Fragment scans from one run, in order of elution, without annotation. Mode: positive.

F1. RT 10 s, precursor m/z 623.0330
#peak_mz;norm. int.
270.961;46.5
332.933;43.7
351.963;34.0
413.259;36.1
435.981;43.7
475.984;53.5
477.988;38.2
532.132;43.7
540.005;70.2
558.025;61.1
623.033;100.0

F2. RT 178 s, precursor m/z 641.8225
#peak_mz;norm. int.
212.101;16.3
215.139;52.0
216.144;20.8
226.120;29.1
244.128;26.4
269.115;25.7
288.194;22.9
302.152;17.8
310.179;21.0
314.173;75.1
315.176;31.2
355.165;21.9
380.170;20.8
385.239;22.3
471.235;17.7
472.239;100.0
473.241;33.5
507.262;22.4
507.744;18.2
509.130;16.5
525.261;22.3
533.759;15.3
557.361;17.3
573.316;19.3
574.317;15.5
576.793;21.3
640.321;19.6
641.820;20.8

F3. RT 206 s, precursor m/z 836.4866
#peak_mz;norm. int.
169.136;7.6
197.131;11.0
211.139;12.5
213.124;27.2
215.136;17.0
229.154;60.3
230.113;8.1
260.124;8.3
261.120;8.1
296.195;24.4
302.150;7.4
316.129;8.3
395.262;31.2
409.208;7.6
426.234;8.2
427.253;8.1
508.274;10.1
525.302;27.5
553.323;10.3
562.319;12.6
576.354;8.7
596.370;9.3
606.363;30.7
607.357;13.1
624.372;100.0
625.370;29.2
626.386;8.9
836.487;21.0

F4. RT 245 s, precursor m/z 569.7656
#peak_mz;norm. int.
197.127;40.9
211.145;33.0
216.138;15.1
229.152;46.9
230.163;23.8
235.141;15.2
286.178;24.8
336.194;15.4
376.218;19.2
428.216;15.2
438.699;24.4
439.197;17.5
439.251;20.0
441.217;34.9
473.271;58.3
512.255;28.6
512.747;40.4
513.259;23.4
520.731;15.6
525.257;70.3
525.763;72.0
526.257;19.4
527.254;20.9
561.256;100.0
561.760;61.9
562.250;35.2
562.752;17.1
569.770;75.0

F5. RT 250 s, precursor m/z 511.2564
#peak_mz;norm. int.
120.080;39.3
169.133;24.5
263.141;32.0
317.666;32.2
342.178;33.8
389.189;27.1
396.700;39.1
406.703;53.7
407.202;51.8
415.711;64.6
416.209;40.3
425.213;25.9
428.712;29.0
429.205;47.4
429.710;37.0
430.209;25.1
437.724;71.2
438.224;33.0
480.238;99.6
480.737;73.7
481.234;45.6
489.242;72.9
489.737;24.5
493.742;26.3
502.251;48.2
502.745;100.0
503.253;60.1
511.254;88.7

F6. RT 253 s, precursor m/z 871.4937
#peak_mz;norm. int.
115.087;14.5
185.078;14.1
199.107;20.1
211.141;15.0
213.162;16.9
217.132;24.4
244.132;16.7
245.128;23.8
274.091;17.2
279.148;17.6
342.206;22.9
344.182;100.0
345.187;31.7
346.186;17.2
360.191;24.6
361.188;16.0
440.250;13.9
457.264;15.3
472.249;18.1
528.313;24.6
529.317;16.7
546.295;26.3
570.290;16.7
588.303;66.9
588.375;18.4
589.304;43.4
659.332;34.9
871.487;50.1

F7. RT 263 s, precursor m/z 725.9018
#peak_mz;norm. int.
64.993;12.9
72.942;12.3
155.078;14.9
195.120;12.9
213.121;14.3
229.155;19.5
230.112;27.4
244.128;12.5
245.115;100.0
246.115;22.1
259.920;16.5
268.170;11.9
304.186;14.7
360.191;22.9
383.231;15.3
429.228;13.1
454.284;13.3
495.237;14.1
505.746;12.7
507.272;12.5
583.318;25.6
615.261;13.5
624.377;15.1
636.170;14.9
659.730;13.7
723.377;18.5
724.243;12.3
724.335;13.5

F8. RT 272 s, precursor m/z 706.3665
#peak_mz;norm. int.
136.076;10.9
200.144;11.6
230.113;100.0
231.114;26.0
252.139;17.0
312.154;15.0
360.187;18.2
376.230;11.2
383.226;25.7
399.205;11.7
401.146;11.4
409.317;12.1
411.222;36.9
412.228;15.8
450.187;13.3
517.264;11.1
540.723;13.4
568.790;10.7
570.261;11.2
574.289;33.2
576.281;12.6
582.354;11.1
594.329;11.1
595.333;12.8
607.067;13.1
609.335;18.0
610.330;39.6
677.819;12.2

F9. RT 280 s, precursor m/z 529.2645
#peak_mz;norm. int.
102.091;9.2
126.058;8.8
128.052;8.4
130.065;9.4
149.952;8.7
151.083;8.4
151.117;14.0
158.057;15.2
161.025;8.7
177.938;8.2
184.173;9.5
221.003;9.1
227.117;53.7
228.121;14.8
229.158;21.5
241.163;8.6
243.109;10.2
255.112;100.0
256.113;13.9
261.898;9.1
283.102;28.8
322.089;9.1
323.668;9.1
351.196;8.6
366.245;8.4
367.021;10.2
377.222;8.4
387.981;8.7

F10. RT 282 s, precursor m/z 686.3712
#peak_mz;norm. int.
116.073;14.0
126.053;24.1
135.003;14.7
168.029;13.2
191.206;13.2
195.119;13.2
199.121;14.0
199.160;16.3
200.129;13.5
218.120;14.0
228.118;19.4
263.141;36.9
264.144;15.6
297.866;14.4
298.187;61.7
299.198;16.3
310.136;15.4
326.184;47.3
327.191;22.0
360.133;13.7
360.187;100.0
381.942;15.6
392.232;14.2
454.748;16.1
533.961;14.4
555.076;14.9
589.315;13.7
686.363;16.6

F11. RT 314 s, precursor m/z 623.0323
#peak_mz;norm. int.
169.016;26.6
177.099;27.2
182.953;28.3
211.035;29.5
229.151;31.2
264.136;28.9
294.276;27.2
312.892;26.6
343.182;29.5
375.179;26.0
378.927;31.2
396.003;25.4
421.979;27.8
432.076;28.9
441.052;26.6
451.995;25.4
457.204;24.9
465.741;30.1
467.028;30.6
487.210;25.4
495.835;34.7
499.681;27.2
534.166;31.8
537.180;25.4
560.972;31.8
584.295;26.0
598.309;32.4
623.028;100.0

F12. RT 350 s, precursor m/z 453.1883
#peak_mz;norm. int.
79.018;10.1
107.084;10.0
121.069;8.3
131.001;7.0
133.066;7.0
135.075;7.6
155.975;8.0
172.074;6.5
203.023;8.6
207.080;8.5
210.169;10.0
216.862;7.4
221.036;10.1
223.965;13.0
225.041;8.5
258.024;7.0
297.004;9.7
309.175;9.1
320.943;9.2
328.094;6.5
332.147;6.8
338.861;7.4
377.130;6.7
377.389;8.6
393.053;6.8
393.159;7.7
399.138;6.8
453.187;100.0

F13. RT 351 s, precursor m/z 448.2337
#peak_mz;norm. int.
58.933;8.9
79.055;6.2
87.045;7.9
105.069;7.0
107.090;9.8
108.090;6.3
109.117;8.1
111.049;6.6
113.995;8.0
120.043;10.7
133.064;100.0
134.077;9.7
135.003;6.7
151.076;8.4
187.948;7.4
207.191;6.1
215.138;5.8
233.961;10.8
238.099;8.4
261.108;6.7
263.174;6.3
277.171;8.3
279.127;6.2
297.139;9.8
307.238;6.1
375.018;6.2
399.226;5.8
407.093;8.0

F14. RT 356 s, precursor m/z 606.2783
#peak_mz;norm. int.
112.124;8.9
125.095;8.4
128.104;8.7
139.073;9.3
143.123;7.2
153.124;8.3
155.014;9.0
167.143;9.3
169.082;8.3
204.916;11.5
207.176;7.8
231.029;7.8
251.865;9.7
297.034;7.9
307.143;8.3
309.020;10.1
311.257;100.0
312.262;29.4
315.149;7.6
341.041;9.4
343.015;10.0
351.137;10.4
358.867;8.6
369.065;7.5
369.264;10.2
378.996;9.4
432.219;9.1
439.887;8.0

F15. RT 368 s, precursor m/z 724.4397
#peak_mz;norm. int.
118.848;6.4
149.011;12.3
211.138;4.7
279.233;4.8
291.167;5.1
308.120;4.4
309.283;8.9
333.222;6.3
355.201;6.5
369.864;6.1
388.102;4.4
436.753;4.9
437.127;5.4
437.191;100.0
438.200;13.1
439.185;6.2
449.027;4.5
453.178;5.6
453.652;5.2
468.360;5.8
481.072;5.4
491.109;4.4
505.222;4.6
578.087;4.8
610.108;4.6
635.011;4.5
676.810;4.5
716.574;4.5

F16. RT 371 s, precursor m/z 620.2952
#peak_mz;norm. int.
95.087;18.0
97.098;15.6
111.117;13.9
164.931;16.8
169.016;15.6
196.865;15.6
226.971;14.1
241.958;13.7
266.928;13.7
291.002;14.6
302.373;12.5
325.273;100.0
325.327;19.7
326.318;13.7
341.891;13.2
387.994;13.7
407.185;13.2
413.277;14.6
431.160;13.9
437.193;52.7
439.207;12.7
442.210;14.1
448.178;20.6
475.990;13.4
477.987;16.6
506.825;13.0
539.786;13.0
573.181;13.2

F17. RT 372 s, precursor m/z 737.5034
#peak_mz;norm. int.
108.873;9.8
117.089;12.7
176.140;13.3
205.168;12.7
245.113;10.0
274.108;11.1
274.912;15.0
339.278;12.9
360.826;12.5
388.197;10.9
408.860;9.4
420.865;10.0
429.012;9.4
437.193;100.0
438.200;44.7
439.205;15.0
453.188;10.7
484.179;10.5
514.079;11.9
516.868;9.6
551.124;12.3
565.006;10.7
570.021;10.2
576.838;11.3
595.085;9.6
611.520;11.1
644.133;11.7
737.509;48.0

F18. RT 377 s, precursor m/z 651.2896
#peak_mz;norm. int.
80.055;17.2
129.963;12.1
197.987;11.0
198.990;10.8
203.136;11.7
211.043;11.7
221.254;11.5
223.058;11.5
228.988;15.9
233.240;10.2
257.177;10.4
270.071;13.0
324.220;11.9
325.272;100.0
326.272;33.8
326.694;9.9
336.894;9.7
336.975;10.4
351.029;11.0
401.759;9.9
409.860;11.0
430.952;10.4
454.173;9.9
480.950;13.2
541.153;9.9
542.995;10.2
579.240;12.4
648.215;9.9

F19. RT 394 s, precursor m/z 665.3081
#peak_mz;norm. int.
71.900;14.5
83.087;11.3
109.103;13.0
110.108;9.2
115.071;9.5
131.005;11.1
181.115;10.7
200.214;8.6
247.237;10.5
248.138;9.5
261.024;10.3
265.254;11.1
304.925;9.4
315.086;12.0
339.288;100.0
340.289;36.6
341.290;10.3
353.122;9.7
353.196;13.0
391.151;8.8
399.011;8.8
440.246;10.5
458.335;10.1
463.203;9.7
529.233;10.9
543.051;11.6
550.250;10.1
645.101;12.8

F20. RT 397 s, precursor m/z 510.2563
#peak_mz;norm. int.
89.062;19.6
122.101;16.0
124.936;13.2
133.961;16.8
142.957;13.7
162.044;15.7
164.929;16.2
167.977;21.0
185.990;38.9
186.015;17.1
207.060;13.2
245.069;14.6
250.184;16.5
275.077;12.6
302.203;14.6
344.202;17.1
349.144;17.4
361.887;13.2
363.146;12.6
373.168;13.7
388.158;15.4
411.146;17.7
449.206;100.0
449.344;19.3
450.206;25.8
461.195;28.0
507.348;13.2
510.257;30.8

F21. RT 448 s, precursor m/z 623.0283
#peak_mz;norm. int.
211.136;43.1
226.956;45.9
248.041;41.3
277.207;42.2
283.840;47.7
293.183;44.1
321.217;58.7
322.186;52.3
339.289;45.9
341.192;42.2
371.174;40.4
399.754;64.2
421.758;41.3
439.092;47.7
448.931;52.3
452.176;56.9
452.519;59.6
455.989;40.4
474.516;65.2
518.061;53.2
530.189;51.4
535.002;44.1
561.320;47.7
569.289;40.4
619.440;82.6
620.349;40.4
621.485;63.3
623.034;100.0

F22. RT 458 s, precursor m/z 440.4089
#peak_mz;norm. int.
79.053;15.8
84.083;14.6
102.092;45.2
108.086;12.6
123.123;10.7
124.115;11.8
130.067;10.5
138.902;10.1
140.070;12.6
190.055;14.6
194.981;13.9
208.119;11.8
212.119;11.3
228.964;14.6
275.073;10.9
283.265;95.9
284.268;30.4
294.249;12.6
300.289;38.5
309.353;10.5
340.322;100.0
340.372;17.8
340.994;13.5
341.326;30.0
342.322;19.3
377.215;10.7
384.403;11.1
440.405;41.1

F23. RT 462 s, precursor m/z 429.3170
#peak_mz;norm. int.
86.096;8.2
97.100;10.8
98.987;11.9
105.075;8.7
113.111;7.9
132.099;6.5
151.098;9.6
180.901;7.7
195.028;7.5
199.021;9.4
218.054;12.2
228.985;9.1
254.129;6.5
311.286;6.3
315.138;7.5
318.872;6.3
321.223;6.5
324.326;7.7
325.334;8.4
327.082;12.9
328.147;10.0
338.198;5.6
341.129;5.9
360.697;8.7
371.146;8.0
387.183;7.9
400.465;9.4
429.318;100.0

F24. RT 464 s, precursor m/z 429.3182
#peak_mz;norm. int.
123.121;7.1
138.907;8.4
145.075;8.7
158.966;8.1
164.911;7.7
164.929;6.9
189.137;7.4
191.056;8.9
194.071;6.9
203.187;9.3
235.105;8.4
274.918;10.1
311.297;12.3
312.301;11.6
318.124;6.5
324.325;11.0
325.291;9.5
325.320;6.6
331.220;6.9
339.366;7.5
343.218;7.4
351.797;8.6
371.051;7.4
397.238;7.7
413.079;7.4
413.273;15.0
414.263;6.8
429.315;100.0

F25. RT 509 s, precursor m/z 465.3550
#peak_mz;norm. int.
123.120;5.9
136.065;8.6
146.958;6.7
182.182;6.3
187.974;5.8
198.965;8.0
218.930;7.1
233.933;6.9
235.129;6.7
239.147;5.7
242.951;5.7
270.140;5.2
284.198;5.6
299.056;5.8
311.289;12.8
312.142;6.1
313.200;5.3
322.036;5.5
328.317;5.7
350.184;7.4
353.233;15.1
355.067;9.6
368.349;16.8
370.346;5.8
394.362;7.5
403.287;6.5
463.307;6.8
465.353;100.0

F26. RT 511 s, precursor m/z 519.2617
#peak_mz;norm. int.
108.086;9.3
135.077;8.4
163.146;10.3
169.048;10.6
169.096;8.4
173.092;7.4
175.156;9.1
180.100;6.4
191.160;7.4
251.042;8.3
251.048;7.6
271.072;6.9
282.184;6.8
299.214;9.8
307.105;6.4
308.113;6.4
317.228;6.8
347.226;11.3
363.173;14.7
374.186;8.1
384.929;7.6
442.807;7.4
500.262;7.4
516.356;10.0
516.451;8.4
517.318;7.4
517.332;7.1
519.260;100.0

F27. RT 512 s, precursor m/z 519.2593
#peak_mz;norm. int.
150.073;6.9
151.081;11.9
175.112;8.6
177.085;18.6
183.065;8.3
187.103;7.8
191.020;7.1
193.128;7.8
197.045;7.7
247.089;6.9
251.042;7.1
253.198;6.9
286.881;7.5
304.200;7.5
331.088;8.0
331.251;7.8
345.211;7.8
347.766;7.8
363.166;11.5
371.272;11.5
373.924;9.2
393.210;8.3
406.186;9.4
428.319;7.7
499.355;8.4
516.357;9.7
517.332;7.2
519.257;100.0

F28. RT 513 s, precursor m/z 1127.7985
#peak_mz;norm. int.
213.011;4.7
307.753;5.9
323.180;4.4
327.136;4.7
370.947;4.8
373.951;5.8
379.019;4.3
389.403;4.9
443.383;4.7
464.342;5.2
465.356;100.0
465.412;7.7
466.358;39.7
467.360;12.6
471.100;4.1
475.295;7.3
487.029;4.1
489.237;4.8
527.368;5.2
545.308;8.3
546.320;4.1
603.712;4.4
652.289;4.1
679.413;10.3
681.424;4.1
682.433;4.9
686.427;5.5
792.429;4.1

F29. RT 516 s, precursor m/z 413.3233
#peak_mz;norm. int.
105.953;8.6
109.105;12.4
124.086;8.5
132.104;10.3
154.964;8.2
162.079;8.6
172.059;7.9
174.030;6.4
209.127;7.8
214.255;9.7
217.193;5.7
243.218;6.3
249.179;7.6
257.098;9.8
274.121;6.4
284.081;7.5
286.273;7.2
299.262;8.5
304.336;11.2
327.072;5.8
344.228;8.5
369.112;6.4
371.174;6.4
372.170;6.4
384.442;7.6
411.348;13.6
411.468;5.7
413.324;100.0

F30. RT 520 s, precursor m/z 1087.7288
#peak_mz;norm. int.
101.103;6.9
140.069;6.9
171.138;5.8
185.825;5.2
304.293;6.2
362.795;7.5
420.330;7.8
421.262;6.6
421.333;5.5
422.251;6.2
423.271;12.2
424.268;4.8
424.335;11.5
425.206;5.9
425.287;100.0
425.359;13.9
426.287;28.3
427.308;5.4
427.340;4.8
428.253;5.4
428.706;8.1
436.143;5.2
578.771;5.4
626.355;6.3
664.460;5.7
702.400;5.8
817.249;5.0
891.076;4.9

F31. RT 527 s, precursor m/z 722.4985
#peak_mz;norm. int.
213.008;7.8
352.039;8.6
361.040;7.9
369.203;7.9
371.150;6.8
388.177;9.4
392.048;8.2
415.243;9.1
472.465;8.7
495.272;10.2
548.372;7.2
549.048;7.8
551.327;21.3
552.354;9.6
555.584;6.6
577.529;9.3
578.515;11.9
579.535;8.3
607.381;14.8
652.940;7.2
653.032;9.1
663.454;15.1
664.449;7.2
685.435;100.0
686.447;35.6
688.393;7.2
704.451;8.7
720.491;19.7

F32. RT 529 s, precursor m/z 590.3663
#peak_mz;norm. int.
133.098;10.0
141.130;9.7
183.155;8.9
189.129;9.0
201.121;8.9
203.125;8.7
214.174;9.3
216.139;16.6
218.155;10.0
223.091;9.6
234.155;13.2
262.146;20.8
279.148;15.8
280.156;14.3
281.158;12.2
298.161;8.6
302.139;8.3
333.122;8.5
358.194;11.4
416.253;8.9
418.211;9.2
529.133;8.7
529.340;14.7
529.375;8.3
530.342;36.5
531.347;20.9
588.347;23.3
590.365;100.0

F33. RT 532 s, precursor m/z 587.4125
#peak_mz;norm. int.
129.055;11.1
129.833;12.1
184.980;12.6
220.046;10.1
234.147;23.7
235.129;10.9
242.932;9.7
244.133;10.4
250.020;10.7
262.149;18.9
279.140;9.9
280.154;17.5
281.154;11.1
309.199;10.6
337.139;10.1
357.190;11.8
371.135;9.9
394.721;9.7
402.321;12.3
418.222;19.2
421.256;31.4
448.299;9.5
468.988;9.5
478.147;10.1
528.349;10.6
530.347;20.6
585.387;14.6
587.412;100.0

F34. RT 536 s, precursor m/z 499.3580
#peak_mz;norm. int.
91.054;4.3
119.013;3.5
184.985;5.0
191.108;4.9
199.138;4.2
209.112;4.5
217.083;4.7
225.135;3.4
228.230;4.7
244.123;4.2
269.202;3.4
310.788;4.9
328.140;3.7
335.214;16.0
336.220;4.9
348.026;3.5
358.973;3.1
360.258;4.2
380.739;4.2
383.417;4.2
390.196;4.5
407.244;3.5
435.320;3.8
444.313;3.8
477.229;3.6
484.299;5.0
497.406;3.8
499.359;100.0

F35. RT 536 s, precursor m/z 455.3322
#peak_mz;norm. int.
123.940;6.1
132.983;5.9
158.993;4.7
199.090;8.9
203.020;9.2
223.094;8.0
233.158;6.4
256.264;9.5
315.085;7.0
315.159;8.1
322.325;4.4
339.321;5.8
346.170;9.8
371.161;4.1
379.356;6.4
380.317;4.7
385.022;7.5
399.296;9.8
414.279;8.1
417.741;4.5
441.238;7.5
452.441;4.4
452.524;6.9
453.228;5.5
453.296;9.2
455.335;100.0

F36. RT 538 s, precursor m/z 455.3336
#peak_mz;norm. int.
87.029;5.4
101.059;5.2
103.138;3.5
123.118;4.3
135.119;4.3
136.920;3.2
137.064;5.0
149.021;5.3
159.114;3.8
176.060;3.8
181.054;3.8
181.161;4.5
189.838;3.5
202.168;3.5
212.235;3.1
284.818;3.3
323.876;4.5
329.658;3.1
340.337;3.5
369.211;4.7
391.206;3.3
396.311;4.0
413.275;3.5
415.190;3.5
437.057;3.9
445.509;3.9
453.305;3.8
455.333;100.0

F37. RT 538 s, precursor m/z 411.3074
#peak_mz;norm. int.
80.947;10.0
108.090;12.0
116.054;8.6
149.040;10.9
168.128;7.2
175.064;14.9
178.134;9.3
184.899;11.5
192.080;10.6
201.124;12.0
207.157;11.1
229.039;9.1
251.184;9.7
259.081;14.7
306.221;8.6
329.178;8.8
336.336;8.4
352.390;6.3
372.235;9.1
375.988;7.9
391.187;9.7
393.258;6.3
393.356;8.1
394.418;11.1
395.378;7.7
409.144;5.2
411.308;100.0

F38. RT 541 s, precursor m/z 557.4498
#peak_mz;norm. int.
80.948;5.3
86.095;6.6
87.043;6.2
93.074;6.7
183.063;6.6
200.096;5.5
206.108;6.8
209.158;8.2
215.129;5.6
215.184;5.3
221.050;5.5
225.043;5.5
225.073;7.6
229.195;6.1
236.124;6.0
237.118;5.7
242.839;5.4
272.714;5.5
284.268;5.6
301.211;100.0
302.213;10.4
303.218;7.7
311.296;7.9
327.198;6.3
355.175;5.4
409.196;6.0
420.236;6.7
485.145;5.7

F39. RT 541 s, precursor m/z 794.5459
#peak_mz;norm. int.
117.090;12.4
130.160;100.0
131.094;14.0
131.166;13.4
132.104;45.0
132.166;13.4
136.065;16.1
141.085;14.0
221.180;13.4
236.170;14.3
250.173;16.3
411.379;12.7
495.268;14.7
497.271;14.0
551.329;42.1
552.327;13.8
552.334;16.7
562.724;14.5
607.394;90.7
607.482;14.5
608.394;28.1
609.393;16.1
610.410;17.0
663.449;50.0
664.457;42.3
665.452;18.8
666.452;13.8
686.435;22.4

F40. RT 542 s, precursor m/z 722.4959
#peak_mz;norm. int.
495.267;5.6
551.323;9.3
552.329;6.3
607.390;11.2
608.393;4.9
663.452;5.3
664.453;5.8
685.434;100.0
686.434;15.0
719.456;4.9

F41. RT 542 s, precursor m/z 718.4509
#peak_mz;norm. int.
123.118;18.5
123.942;17.2
195.015;18.8
242.183;16.4
250.179;15.6
288.173;16.4
359.173;17.7
425.099;15.6
491.307;20.4
495.266;50.5
513.721;15.6
547.331;18.5
551.330;50.2
552.340;19.0
575.498;19.0
577.516;27.8
577.576;19.8
579.529;20.9
603.346;16.4
607.331;16.4
607.389;51.1
642.301;15.9
658.429;19.8
659.428;20.1
663.455;42.8
685.426;16.4
716.453;21.4
718.447;100.0

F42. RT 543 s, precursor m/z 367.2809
#peak_mz;norm. int.
86.098;22.3
105.067;31.2
109.107;47.8
119.084;28.7
141.082;36.9
161.131;26.1
183.178;30.6
240.025;25.5
252.955;21.7
280.000;29.3
324.335;100.0
324.774;25.5
325.334;46.5
345.054;18.5
349.303;42.7
361.274;15.9

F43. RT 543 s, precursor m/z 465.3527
#peak_mz;norm. int.
83.085;9.9
95.087;8.3
97.070;10.1
138.090;8.5
140.066;9.7
149.095;10.4
163.113;9.7
183.082;10.4
190.123;29.3
191.106;10.7
198.967;8.9
203.896;8.3
208.130;10.4
232.135;13.6
242.957;11.2
250.143;10.6
252.004;10.2
253.012;9.4
271.150;9.9
311.087;13.8
355.119;9.7
361.316;8.7
380.228;9.9
403.170;8.5
408.276;11.4
411.302;8.7
463.315;9.7
465.353;100.0

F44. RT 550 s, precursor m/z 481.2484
#peak_mz;norm. int.
84.080;9.5
110.108;10.4
143.097;8.3
149.128;9.2
159.079;8.5
164.926;6.9
183.101;7.4
185.092;6.9
195.100;8.3
219.031;7.8
244.127;10.2
271.164;8.8
281.140;8.8
357.375;10.8
365.307;9.0
369.181;8.6
369.269;7.8
424.069;8.6
425.186;17.8
426.195;10.6
427.198;7.8
478.317;7.1
478.410;8.6
479.235;9.2
479.366;15.0
479.431;7.8
479.514;7.9
481.249;100.0

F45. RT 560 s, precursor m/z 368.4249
#peak_mz;norm. int.
59.037;14.4
93.072;10.6
97.078;6.0
105.075;7.2
109.105;7.5
123.118;7.8
128.109;15.2
135.056;9.5
138.937;8.9
173.189;4.8
183.189;6.3
184.073;10.4
185.170;7.5
190.902;4.9
214.118;6.3
243.007;7.2
250.892;6.8
256.260;6.5
273.871;5.7
310.316;4.3
324.326;28.4
325.327;3.8
326.339;3.7
352.756;7.5
366.192;6.3
366.306;8.0
368.424;100.0

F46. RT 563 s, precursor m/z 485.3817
#peak_mz;norm. int.
135.001;11.8
153.037;8.3
183.071;11.4
226.049;8.7
242.843;6.8
294.221;4.2
301.136;11.3
310.305;8.7
367.357;7.6
371.158;5.3
375.194;7.0
395.125;7.8
429.365;6.6
432.406;7.6
439.246;6.6
479.935;6.5
482.379;7.2
485.380;100.0

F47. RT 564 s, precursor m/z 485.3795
#peak_mz;norm. int.
95.087;14.4
137.130;8.3
140.898;10.2
150.127;12.0
180.926;13.1
184.886;22.1
194.049;12.2
208.082;12.9
262.855;9.0
264.194;8.1
285.318;14.0
311.332;18.1
312.216;8.8
324.223;9.7
329.225;11.5
357.006;15.6
371.147;12.4
376.207;7.9
402.258;14.9
409.008;14.2
431.374;10.8
447.281;12.4
454.453;9.0
460.375;16.2
482.259;10.4
482.299;9.5
483.263;9.0
485.380;100.0

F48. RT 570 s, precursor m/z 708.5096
#peak_mz;norm. int.
87.050;14.0
94.053;8.9
96.095;12.1
133.084;9.4
137.104;10.0
175.127;10.7
250.778;9.2
278.178;9.9
301.101;8.9
377.303;11.1
495.261;36.5
496.264;27.6
551.328;88.4
552.331;29.0
553.338;10.3
564.513;9.6
597.481;8.8
607.388;85.7
608.298;10.8
608.393;52.2
609.389;15.2
625.177;8.8
663.451;100.0
664.454;39.2
665.453;22.9
705.426;13.5
705.473;12.7
705.530;14.6

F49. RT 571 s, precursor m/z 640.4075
#peak_mz;norm. int.
81.047;18.7
87.043;25.9
133.082;19.5
144.078;16.9
145.089;25.1
166.085;16.6
200.122;36.4
203.124;29.5
211.099;24.0
229.142;19.8
240.198;19.3
258.167;25.9
261.171;22.9
288.200;16.9
298.798;17.2
304.110;17.7
315.294;23.5
319.210;20.8
322.222;16.4
341.245;43.5
375.972;16.4
377.388;16.9
604.406;19.0
632.444;16.4
637.323;21.6
637.400;63.9
638.399;100.0
640.411;84.2

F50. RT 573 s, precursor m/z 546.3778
#peak_mz;norm. int.
87.092;12.3
93.066;15.8
123.076;13.0
125.096;12.3
135.082;12.1
137.058;33.8
165.053;19.3
183.064;34.7
185.079;16.5
189.052;14.3
205.054;16.7
222.109;13.6
247.100;12.3
271.117;13.8
353.230;16.0
360.181;15.6
384.297;26.6
404.385;13.0
411.266;13.2
434.247;12.7
434.283;17.4
435.247;13.2
437.214;13.4
459.365;14.5
492.308;13.0
544.365;12.3
544.402;17.1
546.372;100.0

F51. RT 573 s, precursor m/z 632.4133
#peak_mz;norm. int.
90.085;13.4
133.086;13.9
203.130;13.4
206.182;11.9
212.205;11.4
223.057;11.4
264.982;11.4
273.292;12.1
297.085;11.6
306.144;13.4
308.148;14.5
309.154;12.5
332.153;11.0
339.047;11.9
355.072;27.7
357.071;17.4
360.041;11.6
362.034;11.2
399.233;12.5
417.250;11.2
460.264;13.6
464.301;18.4
530.321;10.9
572.395;12.8
573.389;16.6
629.420;18.6
630.406;25.9
632.410;100.0

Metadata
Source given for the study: Homo sapiens
Acquired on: maXis
Study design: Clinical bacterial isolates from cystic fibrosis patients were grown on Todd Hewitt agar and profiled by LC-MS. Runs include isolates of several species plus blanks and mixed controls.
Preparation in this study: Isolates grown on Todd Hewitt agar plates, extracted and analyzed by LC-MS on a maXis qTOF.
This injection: medium: Todd Hewitt agar; material: clinical isolate from cystic fibrosis patient
Project: CF Strains Todd Hewitt Agar
